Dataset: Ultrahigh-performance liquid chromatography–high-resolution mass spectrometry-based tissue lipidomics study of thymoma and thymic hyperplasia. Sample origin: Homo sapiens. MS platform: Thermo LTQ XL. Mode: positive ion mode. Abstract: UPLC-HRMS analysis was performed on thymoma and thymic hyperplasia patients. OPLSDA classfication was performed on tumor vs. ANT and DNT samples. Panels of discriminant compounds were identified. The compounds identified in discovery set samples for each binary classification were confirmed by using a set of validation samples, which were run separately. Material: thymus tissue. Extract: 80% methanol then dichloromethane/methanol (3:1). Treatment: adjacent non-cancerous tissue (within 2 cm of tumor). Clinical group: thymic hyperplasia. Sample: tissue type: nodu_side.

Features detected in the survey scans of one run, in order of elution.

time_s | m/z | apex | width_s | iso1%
204 | 200.155 | 4.3e3 | 4 | -
205 | 556.529 | 1.3e4 | 11 | 29
207 | 134.987 | 8.2e3 | 51 | -
207 | 236.113 | 3.8e3 | 43 | -
208 | 667.611 | 3.0e3 | 8 | -
208 | 385.341 | 3.0e3 | 36 | -
209 | 267.983 | 1.3e4 | 175 | -
210 | 429.431 | 3.1e3 | 36 | -
213 | 181.102 | 3.4e3 | 76 | -
216 | 111.055 | 4.0e3 | 31 | -
217 | 198.288 | 6.6e3 | 16 | -
217 | 429.425 | 4.4e3 | 34 | -
218 | 151.097 | 2.9e3 | 23 | -
219 | 670.468 | 3.3e4 | 10 | 46
220 | 368.388 | 8.9e3 | 29 | -
221 | 166.086 | 3.4e3 | 7 | -
224 | 473.393 | 3.6e3 | 124 | -
226 | 384.337 | 1.0e4 | 55 | 40
226 | 442.353 | 6.9e3 | 8 | 21
226 | 380.388 | 4.1e3 | 12 | -
229 | 448.391 | 2.5e4 | 10 | 21
229 | 384.323 | 5.1e3 | 21 | -
229 | 384.373 | 4.6e3 | 12 | -
229 | 429.433 | 4.0e3 | 20 | -
230 | 429.375 | 2.8e4 | 8 | 15
230 | 198.284 | 7.0e3 | 14 | -
230 | 492.439 | 6.5e3 | 9 | 36
230 | 430.375 | 4.5e3 | 11 | -
230 | 338.325 | 3.8e3 | 24 | -
232 | 556.529 | 4.2e4 | 8 | 26
233 | 384.335 | 1.1e4 | 17 | -
235 | 198.278 | 7.2e3 | 6 | -
236 | 476.409 | 4.2e4 | 8 | 20
236 | 431.351 | 3.2e4 | 8 | 16
236 | 429.396 | 1.2e4 | 27 | -
237 | 385.342 | 4.1e3 | 16 | -
239 | 338.327 | 4.4e3 | 24 | -
240 | 200.149 | 4.1e3 | 16 | -
243 | 429.365 | 4.6e3 | 17 | -
244 | 198.283 | 7.3e3 | 9 | -
245 | 821.841 | 6.2e3 | 7 | 56
245 | 800.602 | 3.2e3 | 79 | -
246 | 200.153 | 5.0e3 | 7 | -
247 | 198.284 | 7.4e3 | 14 | -
247 | 152.071 | 2.9e3 | 7 | -
248 | 368.352 | 7.8e3 | 7 | 22
249 | 273.494 | 3.5e3 | 36 | -
250 | 512.490 | 1.3e4 | 7 | -
250 | 512.521 | 8.3e3 | 11 | 33
250 | 200.150 | 6.1e3 | 16 | -
250 | 236.113 | 4.5e3 | 35 | -
251 | 429.393 | 1.4e4 | 32 | 18
251 | 385.342 | 5.4e3 | 10 | -
252 | 338.317 | 3.0e3 | 21 | -
254 | 384.324 | 4.4e3 | 46 | -
254 | 429.359 | 3.5e3 | 36 | -
255 | 338.330 | 7.5e3 | 15 | -
256 | 384.376 | 2.9e3 | 32 | -
258 | 384.337 | 1.3e4 | 18 | 37
259 | 457.436 | 3.7e4 | 103 | -
259 | 385.359 | 4.4e3 | 22 | -
259 | 430.420 | 3.5e3 | 12 | -
260 | 452.384 | 9.6e3 | 149 | -
260 | 804.552 | 8.8e3 | 10 | 44
260 | 200.152 | 4.9e3 | 10 | -
260 | 384.320 | 4.2e3 | 9 | -
260 | 429.384 | 3.0e3 | 12 | -
261 | 182.165 | 9.3e3 | 57 | -
261 | 429.366 | 4.8e3 | 24 | -
261 | 384.384 | 3.1e3 | 11 | -
263 | 698.497 | 1.2e4 | 7 | 35
263 | 670.466 | 9.0e3 | 8 | 46
263 | 430.380 | 2.9e3 | 17 | -
264 | 429.416 | 1.5e4 | 21 | -
264 | 198.282 | 7.7e3 | 4 | -
264 | 338.335 | 5.9e3 | 6 | -
264 | 272.223 | 4.9e3 | 20 | -
266 | 384.364 | 6.3e3 | 17 | -
266 | 384.330 | 5.6e3 | 28 | -
267 | 453.387 | 3.2e3 | 36 | -
267 | 161.107 | 2.9e3 | 23 | -
268 | 198.285 | 8.3e3 | 17 | -
268 | 110.060 | 6.0e3 | 21 | -
268 | 102.125 | 4.2e3 | 15 | -
269 | 113.107 | 4.7e4 | 249 | 5
269 | 463.149 | 6.8e3 | 6 | -
269 | 521.380 | 6.1e3 | 7 | -
269 | 464.518 | 3.9e3 | 16 | -
269 | 176.107 | 3.0e3 | 20 | -
271 | 198.288 | 7.7e3 | 5 | -
271 | 537.354 | 5.1e3 | 7 | -
271 | 200.155 | 5.1e3 | 17 | -
271 | 152.071 | 4.8e3 | 16 | -
271 | 333.334 | 3.2e3 | 57 | -
272 | 322.238 | 2.9e3 | 19 | -
273 | 384.372 | 4.4e3 | 26 | -
273 | 402.348 | 4.1e3 | 9 | -
273 | 854.566 | 3.5e3 | 12 | 59
274 | 485.466 | 7.8e3 | 79 | -
275 | 686.181 | 3.4e3 | 17 | 56
276 | 384.337 | 1.6e4 | 13 | -
276 | 430.420 | 2.9e3 | 26 | -
277 | 368.425 | 8.3e3 | 52 | -
277 | 471.414 | 3.2e3 | 58 | -
277 | 444.324 | 2.9e3 | 6 | -
278 | 428.364 | 7.2e3 | 12 | -
278 | 429.392 | 7.0e3 | 11 | -
278 | 158.118 | 3.2e3 | 26 | -
278 | 174.055 | 3.2e3 | 14 | -
279 | 675.543 | 1.6e4 | 10 | 42
279 | 428.366 | 1.0e4 | 9 | 44
280 | 171.992 | 3.6e3 | 17 | -
280 | 168.123 | 3.1e3 | 12 | -
281 | 157.134 | 1.4e4 | 45 | -
281 | 384.371 | 4.9e3 | 44 | -
283 | 452.519 | 3.9e4 | 9 | 22
283 | 200.152 | 5.2e3 | 29 | -
284 | 429.434 | 3.6e3 | 49 | -
286 | 152.071 | 5.4e3 | 17 | -
287 | 384.365 | 6.6e3 | 26 | -
288 | 666.616 | 7.1e3 | 7 | 61
288 | 129.102 | 4.2e3 | 21 | -
290 | 104.107 | 2.6e4 | 303 | -
290 | 584.559 | 1.4e4 | 8 | 42
291 | 198.282 | 7.0e3 | 25 | -
294 | 429.395 | 1.2e4 | 14 | 28
294 | 139.123 | 1.2e4 | 86 | -
294 | 244.191 | 6.7e3 | 93 | -
294 | 446.370 | 3.7e3 | 28 | -
295 | 114.091 | 1.3e4 | 109 | -
295 | 116.107 | 8.8e3 | 54 | -
295 | 194.061 | 3.2e3 | 13 | -
296 | 383.399 | 5.5e3 | 94 | -
296 | 151.061 | 3.0e3 | 46 | -
297 | 384.365 | 3.9e3 | 15 | -
297 | 921.621 | 3.9e3 | 9 | -
299 | 726.529 | 2.2e4 | 6 | 42
301 | 698.499 | 3.2e4 | 7 | 38
303 | 701.558 | 3.2e4 | 11 | 39
304 | 830.568 | 2.5e4 | 27 | 56
304 | 116.081 | 6.3e3 | 38 | -
304 | 704.521 | 4.8e3 | 16 | 33
305 | 429.390 | 8.2e3 | 9 | -
305 | 384.322 | 7.0e3 | 6 | -
305 | 384.365 | 6.6e3 | 23 | -
305 | 384.316 | 3.4e3 | 17 | -
305 | 425.374 | 3.2e3 | 15 | -
305 | 384.393 | 2.9e3 | 5 | -
306 | 422.303 | 3.7e4 | 25 | -
306 | 384.356 | 1.5e4 | 27 | 30
306 | 273.254 | 1.5e4 | 28 | 11
306 | 767.686 | 1.1e4 | 10 | 41
306 | 198.285 | 1.1e4 | 16 | -
306 | 336.326 | 1.0e4 | 17 | 24
306 | 856.582 | 8.1e3 | 13 | 59
306 | 200.152 | 7.3e3 | 49 | -
306 | 385.342 | 6.1e3 | 15 | -
306 | 754.536 | 5.9e3 | 13 | 72
306 | 721.680 | 5.6e3 | 8 | -
306 | 546.487 | 5.2e3 | 37 | -
306 | 429.366 | 4.7e3 | 14 | -
306 | 268.076 | 4.5e3 | 16 | -
306 | 800.601 | 4.2e3 | 52 | -
306 | 384.379 | 4.0e3 | 14 | -
306 | 487.038 | 3.9e3 | 17 | -
306 | 380.316 | 3.7e3 | 13 | -
306 | 384.384 | 3.6e3 | 16 | -
306 | 406.917 | 3.2e3 | 26 | -
306 | 279.094 | 3.1e3 | 84 | -
306 | 651.567 | 3.1e3 | 16 | -
306 | 302.306 | 3.1e3 | 34 | -
306 | 352.321 | 3.0e3 | 13 | -
307 | 103.123 | 3.7e4 | 319 | -
307 | 412.378 | 1.5e4 | 18 | 35
307 | 356.352 | 8.3e3 | 42 | 27
307 | 259.966 | 8.0e3 | 13 | -
307 | 356.316 | 7.3e3 | 20 | -
307 | 384.370 | 6.7e3 | 16 | -
307 | 379.355 | 5.4e3 | 7 | -
307 | 384.375 | 5.4e3 | 14 | -
307 | 231.971 | 5.2e3 | 12 | -
307 | 409.017 | 5.0e3 | 11 | -
307 | 383.335 | 4.9e3 | 8 | -
307 | 274.018 | 4.3e3 | 13 | -
307 | 139.050 | 4.1e3 | 32 | -
307 | 387.356 | 3.6e3 | 11 | -
307 | 243.989 | 3.2e3 | 11 | -
307 | 161.107 | 3.1e3 | 15 | -
307 | 628.549 | 3.1e3 | 9 | -
307 | 114.055 | 3.0e3 | 14 | -
308 | 355.368 | 2.0e4 | 8 | 13
308 | 384.324 | 8.3e3 | 9 | -
308 | 360.323 | 8.3e3 | 9 | -
308 | 384.328 | 7.5e3 | 8 | -
308 | 105.042 | 6.7e3 | 8 | -
308 | 224.957 | 5.5e3 | 10 | -
308 | 340.357 | 3.0e3 | 8 | -
308 | 618.300 | 3.0e3 | 7 | -
308 | 301.126 | 3.0e3 | 9 | -
309 | 434.323 | 8.6e3 | 10 | -
309 | 384.373 | 7.7e3 | 9 | -
309 | 200.156 | 7.2e3 | 9 | -
309 | 423.306 | 6.9e3 | 29 | -
309 | 287.074 | 4.1e3 | 42 | -
309 | 272.938 | 3.4e3 | 40 | -
309 | 384.392 | 3.2e3 | 8 | -
309 | 295.004 | 3.1e3 | 11 | -
309 | 404.313 | 2.9e3 | 8 | -
310 | 386.354 | 3.7e4 | 30 | -
310 | 384.360 | 1.8e4 | 27 | -
310 | 280.163 | 7.9e3 | 45 | -
310 | 431.351 | 7.6e3 | 7 | -
310 | 324.217 | 7.3e3 | 90 | -
310 | 438.347 | 5.1e3 | 8 | -
310 | 385.338 | 5.1e3 | 13 | -
310 | 789.667 | 5.0e3 | 8 | -
310 | 677.693 | 4.7e3 | 12 | -
310 | 746.510 | 3.9e3 | 12 | -
310 | 151.096 | 3.9e3 | 31 | -
310 | 966.090 | 3.9e3 | 7 | -
310 | 408.419 | 3.5e3 | 11 | -
310 | 789.526 | 3.2e3 | 14 | -
311 | 384.336 | 1.5e4 | 16 | 33
311 | 218.139 | 9.2e3 | 9 | -
311 | 338.319 | 5.3e3 | 11 | -
311 | 433.366 | 4.5e3 | 8 | -
311 | 464.372 | 4.0e3 | 14 | -
311 | 677.558 | 3.3e3 | 12 | -
312 | 429.374 | 3.3e4 | 18 | 20
312 | 198.280 | 1.0e4 | 9 | -
313 | 193.974 | 4.2e3 | 45 | -
313 | 476.409 | 3.9e3 | 14 | -
314 | 584.560 | 2.7e4 | 7 | 26
314 | 788.521 | 7.0e3 | 10 | -
314 | 172.064 | 4.7e3 | 14 | -
315 | 429.367 | 5.7e3 | 3 | -
315 | 338.324 | 4.7e3 | 25 | -
315 | 654.566 | 3.6e3 | 18 | -
315 | 739.510 | 3.2e3 | 8 | -
316 | 494.564 | 4.4e3 | 6 | -
317 | 130.122 | 3.2e3 | 51 | -
318 | 876.558 | 1.9e4 | 9 | 45
318 | 750.561 | 5.7e3 | 43 | -
318 | 184.181 | 3.6e3 | 59 | -
318 | 430.397 | 3.0e3 | 12 | -
319 | 198.283 | 8.3e3 | 6 | -
320 | 457.399 | 8.0e3 | 37 | 29
320 | 178.159 | 3.8e3 | 109 | -
320 | 232.049 | 2.9e3 | 12 | -
321 | 466.518 | 7.2e3 | 9 | -
321 | 146.117 | 3.2e3 | 34 | -
322 | 198.285 | 9.1e3 | 26 | -
322 | 200.154 | 6.2e3 | 11 | -
322 | 338.327 | 5.7e3 | 9 | -
322 | 443.420 | 5.6e3 | 110 | -
322 | 803.867 | 5.3e3 | 5 | 46
322 | 221.060 | 5.1e3 | 12 | -
322 | 286.927 | 4.4e3 | 11 | -
322 | 856.812 | 3.4e3 | 10 | -
322 | 652.552 | 3.1e3 | 10 | -
323 | 386.377 | 6.9e3 | 25 | 36
323 | 721.584 | 5.6e3 | 9 | 51
323 | 237.112 | 4.4e3 | 52 | -
323 | 766.556 | 4.2e3 | 28 | -
323 | 294.982 | 4.1e3 | 28 | -
324 | 849.874 | 2.6e4 | 9 | 60
324 | 370.355 | 2.5e4 | 23 | -
324 | 902.574 | 1.9e4 | 8 | 57
325 | 880.638 | 4.2e3 | 6 | -
325 | 100.075 | 3.6e3 | 11 | -
325 | 750.574 | 3.3e3 | 9 | -
325 | 466.568 | 3.1e3 | 9 | -
326 | 102.091 | 4.3e4 | 68 | -
326 | 458.439 | 7.1e3 | 178 | -
326 | 751.565 | 3.6e3 | 36 | -
327 | 131.118 | 3.7e3 | 43 | -
327 | 360.362 | 3.4e3 | 31 | -
328 | 429.382 | 7.0e3 | 26 | -
330 | 714.505 | 9.0e3 | 9 | -
330 | 782.609 | 4.6e3 | 13 | -
330 | 724.505 | 3.0e3 | 5 | -
330 | 229.199 | 3.0e3 | 21 | -
331 | 852.557 | 4.4e3 | 10 | 39
332 | 764.522 | 2.1e4 | 10 | 37
332 | 429.418 | 1.2e4 | 48 | 14
332 | 129.102 | 3.4e3 | 55 | -
332 | 212.149 | 3.2e3 | 23 | -
332 | 783.601 | 3.2e3 | 10 | -
332 | 430.421 | 3.1e3 | 22 | -
333 | 768.551 | 4.3e3 | 9 | -
333 | 133.105 | 3.5e3 | 12 | -
334 | 734.577 | 8.7e3 | 7 | 39
334 | 1040.672 | 5.2e3 | 9 | 101
334 | 566.549 | 3.1e3 | 12 | -
335 | 137.046 | 8.3e3 | 9 | -
335 | 543.543 | 3.5e3 | 8 | -
335 | 966.160 | 3.1e3 | 12 | -
336 | 878.573 | 3.8e3 | 7 | 71
337 | 738.505 | 1.8e4 | 8 | 34
337 | 652.448 | 3.8e3 | 6 | -
337 | 794.567 | 3.3e3 | 15 | -
337 | 624.417 | 3.0e3 | 6 | -
339 | 719.568 | 9.1e3 | 12 | 34
339 | 413.266 | 3.7e3 | 10 | -
339 | 800.590 | 3.5e3 | 17 | -
340 | 658.539 | 3.5e3 | 7 | -
341 | 630.508 | 1.5e4 | 7 | -
344 | 631.495 | 1.2e4 | 8 | 38
345 | 485.466 | 8.1e3 | 57 | 45
345 | 586.437 | 6.8e3 | 9 | -
346 | 200.148 | 4.2e3 | 21 | -
346 | 463.378 | 3.9e3 | 7 | -
347 | 878.618 | 5.9e3 | 8 | 63
347 | 452.361 | 3.0e3 | 8 | -
348 | 236.113 | 6.2e3 | 6 | -
348 | 744.563 | 5.3e3 | 18 | -
348 | 538.173 | 3.9e3 | 11 | -
349 | 198.287 | 8.5e3 | 6 | -
349 | 338.335 | 4.9e3 | 18 | -
350 | 718.581 | 9.1e3 | 10 | 45
350 | 200.153 | 6.4e3 | 11 | -
350 | 741.525 | 6.2e3 | 17 | -
350 | 453.387 | 3.2e3 | 27 | -
351 | 810.590 | 3.5e3 | 21 | -
351 | 344.228 | 2.9e3 | 32 | -
352 | 429.416 | 1.5e4 | 23 | -
352 | 714.506 | 1.5e4 | 11 | 38
352 | 384.339 | 8.8e3 | 7 | 23
352 | 1024.677 | 3.4e3 | 7 | -
353 | 480.550 | 3.7e4 | 10 | 29
353 | 492.549 | 2.1e4 | 22 | 27
353 | 429.420 | 1.3e4 | 23 | -
354 | 1194.818 | 3.3e4 | 8 | 74
354 | 744.552 | 9.8e3 | 14 | 42
354 | 764.557 | 7.9e3 | 13 | 66
354 | 331.340 | 3.2e3 | 42 | -
355 | 429.425 | 4.9e3 | 15 | -
356 | 740.521 | 1.5e4 | 19 | -
357 | 770.567 | 6.0e3 | 13 | 54
357 | 790.572 | 4.6e3 | 7 | -
357 | 141.113 | 4.3e3 | 20 | -
357 | 385.343 | 4.2e3 | 21 | -
357 | 151.061 | 3.2e3 | 22 | -
357 | 806.595 | 3.0e3 | 7 | -
359 | 429.392 | 1.0e4 | 71 | -
360 | 429.396 | 1.5e4 | 13 | -
360 | 384.335 | 1.3e4 | 11 | 35
360 | 102.126 | 1.1e4 | 8 | -
360 | 858.600 | 4.1e3 | 25 | 74
361 | 120.044 | 7.9e3 | 45 | -
363 | 510.487 | 2.3e4 | 7 | 20
363 | 186.149 | 3.0e3 | 58 | -
364 | 555.545 | 2.9e3 | 6 | -
366 | 787.526 | 3.9e3 | 16 | -
366 | 429.366 | 2.9e3 | 11 | -
367 | 704.604 | 6.8e3 | 11 | -
367 | 784.584 | 4.3e3 | 8 | -
367 | 741.530 | 3.7e3 | 16 | -
367 | 800.596 | 3.6e3 | 30 | -
368 | 725.556 | 1.4e4 | 9 | 38
368 | 773.537 | 1.1e4 | 10 | 46
368 | 371.265 | 7.4e3 | 9 | 28
368 | 200.150 | 6.6e3 | 10 | -
368 | 384.364 | 5.6e3 | 10 | -
368 | 175.896 | 4.4e3 | 12 | -
368 | 338.324 | 4.4e3 | 18 | -
368 | 237.113 | 3.3e3 | 15 | -
369 | 429.393 | 1.2e4 | 35 | 23
369 | 740.532 | 4.2e3 | 10 | -
369 | 205.086 | 3.2e3 | 103 | -
369 | 863.890 | 3.2e3 | 11 | 64
370 | 740.557 | 1.3e4 | 10 | 47
370 | 703.522 | 7.6e3 | 8 | 43
370 | 703.625 | 6.1e3 | 9 | 37
370 | 704.549 | 5.9e3 | 10 | -
373 | 862.623 | 4.4e3 | 10 | 71
373 | 833.599 | 4.4e3 | 4 | -
373 | 118.122 | 3.5e3 | 46 | -
374 | 429.428 | 5.1e3 | 23 | -
374 | 423.308 | 2.9e3 | 11 | -
375 | 716.566 | 8.3e3 | 9 | 40
375 | 766.573 | 8.3e3 | 20 | 53
375 | 581.561 | 7.8e3 | 10 | 42
375 | 100.112 | 7.7e3 | 5 | -
375 | 168.123 | 5.1e3 | 20 | -
376 | 764.521 | 1.5e4 | 11 | 53
376 | 384.339 | 1.2e4 | 11 | -
376 | 518.492 | 4.0e3 | 9 | -
376 | 158.118 | 3.4e3 | 44 | -
376 | 104.115 | 2.9e3 | 8 | -
377 | 429.396 | 9.7e3 | 31 | -
377 | 730.593 | 9.0e3 | 11 | -
377 | 339.334 | 2.9e3 | 24 | -
378 | 732.584 | 8.4e3 | 13 | 41
378 | 385.362 | 2.9e3 | 11 | -
379 | 783.607 | 8.2e3 | 12 | 34
379 | 782.492 | 5.3e3 | 7 | -
379 | 783.644 | 3.8e3 | 7 | -
380 | 722.511 | 2.3e4 | 10 | 43
380 | 729.590 | 2.0e4 | 10 | -
